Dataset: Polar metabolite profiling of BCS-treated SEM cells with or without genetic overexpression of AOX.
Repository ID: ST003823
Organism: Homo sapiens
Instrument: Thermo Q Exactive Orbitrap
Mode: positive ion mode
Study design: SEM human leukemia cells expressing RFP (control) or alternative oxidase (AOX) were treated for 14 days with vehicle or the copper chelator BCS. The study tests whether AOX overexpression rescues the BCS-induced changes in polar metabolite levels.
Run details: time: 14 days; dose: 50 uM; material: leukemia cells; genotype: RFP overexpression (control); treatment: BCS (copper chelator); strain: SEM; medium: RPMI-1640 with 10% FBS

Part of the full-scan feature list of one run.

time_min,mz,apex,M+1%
7.07,206.077,1.4e5,-
7.07,222.054,1.3e5,-
7.07,183.061,7.4e4,-
7.07,199.001,5.4e4,-
7.07,132.095,4.8e4,-
7.07,155.070,4.5e4,-
7.07,332.132,4.2e4,-
7.10,241.079,2.9e5,-
7.10,204.043,1.9e5,-
7.10,157.133,1.0e5,-
7.10,166.051,6.6e4,-
7.10,146.165,6.1e4,-
7.10,299.111,5.2e4,-
7.10,89.107,5.1e4,-
7.10,184.144,4.9e4,-
7.12,413.139,2.3e5,-
7.12,410.967,1.6e5,-
7.12,279.057,1.1e5,-
7.12,227.064,9.6e4,-
7.12,186.112,6.4e4,-
7.12,253.129,5.5e4,-
7.15,234.076,5.6e5,10
7.15,189.087,5.0e5,-
7.15,139.050,5.0e5,-
7.15,167.081,3.8e5,-
7.15,245.076,3.6e5,-
7.15,776.958,3.4e5,38
7.15,203.102,2.4e5,-
7.15,754.976,2.3e5,33
7.15,280.089,1.7e5,-
7.15,171.076,1.5e5,-
7.15,205.081,1.5e5,-
7.15,250.050,1.5e5,-
7.15,138.055,1.3e5,-
7.15,561.991,1.1e5,-
7.15,228.097,1.1e5,-
7.15,267.108,1.1e5,-
7.15,201.087,9.8e4,-
7.15,198.087,9.2e4,-
7.15,184.060,7.5e4,-
7.15,126.055,7.4e4,-
7.15,174.076,7.4e4,-
7.15,168.076,7.2e4,-
7.15,208.063,6.8e4,-
7.15,155.081,6.3e4,-
7.15,154.049,6.2e4,-
7.15,81.044,5.6e4,-
7.15,220.117,5.6e4,-
7.15,216.122,5.0e4,-
7.17,367.003,5.5e5,16
7.17,158.044,3.1e5,-
7.17,559.994,2.8e5,-
7.17,168.011,2.7e5,-
7.17,299.083,2.5e5,-
7.17,123.096,2.5e5,-
7.17,319.019,2.4e5,-
7.17,164.091,2.4e5,-
7.17,653.099,2.3e5,-
7.17,258.107,2.1e5,-
7.17,274.079,2.1e5,-
7.17,297.068,1.9e5,-
7.17,176.037,1.9e5,-
7.17,217.081,1.8e5,-
7.17,230.113,1.7e5,-
7.17,325.062,1.7e5,-
7.17,172.060,1.4e5,-
7.17,162.076,1.3e5,-
7.17,600.073,1.3e5,-
7.17,213.087,1.3e5,-
7.17,346.053,1.2e5,-
7.17,141.066,1.2e5,-
7.17,158.027,1.1e5,-
7.17,216.097,1.1e5,-
7.17,173.092,9.8e4,-
7.17,149.070,9.5e4,-
7.17,433.136,9.1e4,-
7.17,146.027,8.8e4,-
7.17,486.061,8.5e4,-
7.17,188.091,8.5e4,-
7.17,371.190,8.0e4,-
7.17,792.932,7.6e4,-
7.17,358.123,7.3e4,-
7.17,140.034,7.2e4,-
7.17,271.092,7.2e4,-
7.17,328.158,6.9e4,-
7.17,195.076,6.6e4,-
7.17,601.332,6.3e4,-
7.17,158.081,6.0e4,-
7.17,227.102,5.6e4,-
7.17,76.088,5.3e4,-
7.17,137.071,5.1e4,-
7.17,216.086,4.4e4,-
7.20,190.107,5.9e5,-
7.20,261.143,5.6e5,12
7.20,387.101,3.4e5,-
7.20,187.107,3.3e5,-
7.20,217.117,2.9e5,-
7.20,259.091,2.7e5,-
7.20,320.076,2.6e5,-
7.20,207.062,2.6e5,-
7.20,157.060,2.5e5,-
7.20,433.106,2.2e5,-
7.20,276.070,1.9e5,-
7.20,101.107,1.6e5,-
7.20,160.096,1.5e5,-
7.20,538.004,1.2e5,-
7.20,142.086,8.8e4,-
7.20,348.992,8.7e4,-
7.20,170.081,8.2e4,-
7.20,273.071,7.7e4,-
7.20,244.080,7.2e4,-
7.20,142.122,7.1e4,-
7.20,385.085,7.0e4,-
7.20,278.086,6.9e4,-
7.20,183.076,6.9e4,-
7.20,178.107,6.4e4,-
7.20,196.096,6.3e4,-
7.20,195.137,6.0e4,-
7.20,156.065,5.4e4,-
7.20,164.055,5.2e4,-
7.20,258.072,4.4e4,-
7.20,274.103,4.1e4,-
7.20,189.122,4.1e4,-
7.22,160.133,5.9e5,-
7.22,155.010,4.1e5,-
7.22,288.070,2.0e5,-
7.22,176.992,1.4e5,-
7.22,127.050,1.3e5,-
7.22,128.034,1.2e5,-
7.22,322.075,1.1e5,-
7.22,176.128,1.1e5,-
7.22,249.184,8.7e4,-
7.22,304.149,8.0e4,-
7.22,202.118,6.3e4,-
7.22,71.085,5.2e4,-
7.22,202.017,4.9e4,-
7.25,270.073,3.6e5,-
7.25,124.087,2.6e5,-
7.25,83.060,2.4e5,-
7.25,234.096,1.4e5,-
7.25,147.047,1.0e5,-
7.25,116.055,9.7e4,-
7.25,252.996,8.6e4,-
7.25,207.123,8.1e4,-
7.25,248.076,7.2e4,-
7.25,152.016,7.1e4,-
7.25,164.143,6.3e4,-
7.25,79.021,5.9e4,-
7.25,292.072,5.7e4,-
7.25,187.096,5.6e4,-
7.25,195.061,5.6e4,-
7.25,197.117,5.5e4,-
7.25,124.024,5.4e4,-
7.25,177.054,4.5e4,-
7.25,150.112,4.5e4,-
7.25,213.148,4.1e4,-
7.25,175.071,4.1e4,-
7.27,150.127,1.3e5,-
7.27,164.074,1.2e5,-
7.27,219.018,1.2e5,-
7.27,392.164,9.2e4,-
7.27,152.070,7.2e4,-
7.27,277.200,7.1e4,-
7.27,221.138,6.4e4,-
7.27,175.090,6.2e4,-
7.27,779.511,6.0e4,-
7.27,168.065,5.7e4,-
7.27,133.086,5.4e4,-
7.30,152.047,4.9e5,-
7.30,176.091,2.1e5,-
7.30,231.133,1.5e5,-
7.30,198.148,9.8e4,-
7.30,338.063,9.6e4,-
7.30,256.175,8.3e4,-
7.30,178.159,7.2e4,-
7.30,274.273,7.2e4,-
7.30,147.091,6.8e4,-
7.30,291.081,6.4e4,-
7.30,244.128,6.0e4,-
7.30,396.965,5.7e4,-
7.30,293.174,5.6e4,-
7.30,143.106,5.4e4,-
7.30,172.169,5.3e4,-
7.30,202.143,5.1e4,-
7.32,327.157,3.0e5,-
7.32,280.135,2.7e5,-
7.32,174.997,2.2e5,-
7.32,366.048,2.0e5,-
7.32,481.112,1.8e5,-
7.32,136.112,1.7e5,-
7.32,194.102,1.6e5,-
7.32,501.388,1.5e5,-
7.32,155.045,1.4e5,-
7.32,758.211,1.2e5,-
7.32,610.177,1.0e5,64
7.32,451.005,9.9e4,-
7.32,244.093,9.5e4,-
7.32,290.268,9.3e4,-
7.32,295.210,9.0e4,-
7.32,159.112,8.7e4,-
